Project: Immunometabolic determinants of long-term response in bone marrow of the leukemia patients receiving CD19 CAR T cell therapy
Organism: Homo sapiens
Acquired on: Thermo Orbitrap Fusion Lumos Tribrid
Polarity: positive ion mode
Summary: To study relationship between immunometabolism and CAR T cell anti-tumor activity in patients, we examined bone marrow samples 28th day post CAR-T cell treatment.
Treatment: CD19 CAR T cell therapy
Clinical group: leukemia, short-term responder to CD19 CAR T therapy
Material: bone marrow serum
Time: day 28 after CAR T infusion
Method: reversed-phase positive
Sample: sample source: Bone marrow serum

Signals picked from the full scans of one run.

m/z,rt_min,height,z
794.5513,11.25,1.8e6,-
812.5615,11.25,1.8e6,-
709.8971,11.25,1.8e6,-
777.1403,11.25,1.7e6,-
815.5655,11.25,1.7e6,-
797.9553,11.25,1.7e6,-
739.5155,11.25,1.7e6,-
824.5740,11.25,1.7e6,-
226.1804,11.25,1.7e6,-
731.5065,11.25,1.6e6,-
689.4837,11.25,1.5e6,-
747.9217,11.25,1.4e6,-
774.3362,11.25,1.3e6,-
748.3214,11.25,1.3e6,-
835.3326,11.25,1.3e6,-
710.0974,11.25,1.3e6,-
706.4932,11.25,1.2e6,-
864.9967,11.25,1.2e6,-
680.8792,11.25,1.2e6,-
701.0915,11.25,1.2e6,-
811.5579,11.25,1.1e6,-
729.0074,11.25,1.0e6,-
858.5945,11.25,9.8e5,-
861.0992,11.25,9.3e5,-
853.5908,11.26,1.6e6,-
598.3645,11.26,1.5e6,-
525.3084,11.26,1.3e6,-
872.1048,11.26,1.1e6,-
281.2476,11.26,1.0e6,-
763.5246,11.26,9.7e5,-
768.7361,11.26,9.4e5,-
748.5212,11.27,1.9e6,-
835.5814,11.27,1.5e6,-
738.6798,11.27,1.2e6,-
718.5010,11.27,1.1e6,-
755.3553,11.28,1.5e6,-
768.5342,11.28,1.4e6,-
274.1650,11.28,1.3e6,-
692.4875,11.28,1.2e6,-
823.9700,11.28,1.2e6,-
